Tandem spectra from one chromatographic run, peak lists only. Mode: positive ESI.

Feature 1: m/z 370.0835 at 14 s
85.0309 87
158.9743 84
174.9690 278
186.9689 161
191.0377 96
198.9696 486
210.9677 183
216.9796 209
234.9899 442
258.9901 98
277.0003 999
278.0046 81
289.0014 127
295.0113 184

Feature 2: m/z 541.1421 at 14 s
91.0424 48
145.0497 54
191.0383 60
234.9902 59
272.0647 81
276.9998 225
295.0106 65
337.0222 53
353.0938 93
362.0967 241
365.1049 999
366.1111 98
379.0344 77
397.0426 99

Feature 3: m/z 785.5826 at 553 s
125.0007 35
146.9822 52
184.0730 999
185.0771 51
208.0016 42
577.5170 41
601.5192 208
602.5246 94
603.5354 244
604.5409 66
605.5442 44
722.4907 34
728.5233 41
785.5901 53

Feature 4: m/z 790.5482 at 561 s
135.1161 47
184.0736 585
185.0755 83
186.0796 44
265.2503 73
339.2888 104
352.2840 48
601.5122 48
602.5231 96
603.5341 999
604.5361 448
605.5382 146
606.5535 50
788.5253 110

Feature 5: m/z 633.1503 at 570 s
223.0654 37
224.0638 15
225.0427 17
226.0371 21
285.0097 19
287.0090 17
299.0611 29
301.0514 29
355.0650 17
356.0714 31
357.0648 48
360.0282 21
373.1055 26
633.1512 999

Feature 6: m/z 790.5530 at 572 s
95.0852 44
184.0733 423
185.0763 75
186.0785 50
265.2513 46
339.2889 56
341.3068 50
352.2830 56
602.5240 94
603.5349 999
604.5387 412
605.5450 110
606.5479 47
788.5180 76

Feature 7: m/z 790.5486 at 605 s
95.0878 32
109.1014 44
184.0738 244
185.0807 32
263.2385 31
265.2535 65
337.2698 34
339.2942 73
341.3022 48
350.2712 36
352.2833 44
603.5335 999
604.5382 459
605.5406 104

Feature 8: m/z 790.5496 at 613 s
95.0855 37
111.1154 29
123.1162 31
184.0735 168
265.2553 51
337.2754 39
339.2901 86
341.3036 32
350.2714 32
352.2831 48
603.5347 999
604.5386 452
605.5435 88
788.5140 29

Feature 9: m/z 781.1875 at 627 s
146.9769 44
184.0736 810
185.0787 49
208.0043 28
342.7761 25
357.0681 33
597.4812 39
721.4813 41
781.1863 999

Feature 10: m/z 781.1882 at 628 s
124.9962 20
146.9774 36
184.0737 527
207.9946 17
285.0113 15
301.0557 16
355.0738 28
357.0674 16
597.4968 18
721.4737 25
781.1878 999

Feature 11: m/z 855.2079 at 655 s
285.0071 17
295.8948 29
299.0661 21
300.0656 15
355.0730 28
356.0683 19
357.0700 26
359.0300 14
689.5716 41
690.5640 18
855.2063 999

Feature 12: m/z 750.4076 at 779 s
135.0037 60
295.9013 99
317.8799 71
436.9352 44
693.3434 55
709.3805 999
710.3851 572
711.3792 585
712.3871 224
713.3882 42

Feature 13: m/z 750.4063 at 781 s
135.0015 51
260.9590 43
295.8978 79
317.8772 74
368.9505 50
709.3796 999
710.3849 528
711.3835 510
712.3852 181
713.3881 43

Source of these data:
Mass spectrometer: maXis
Study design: Metabolite profiling of commercial and homemade yogurts, milk with yogurt culture, and organic milk from a food metabolomics class project. Samples differ by product type and brand, with a few runs of solvent blanks and standards.
This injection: method: C18 reverse phase, positive ESI, maXis Impact; run type: blank
Study: Sytem wide MS class 2018 Food group 4 milk yogurt
MassIVE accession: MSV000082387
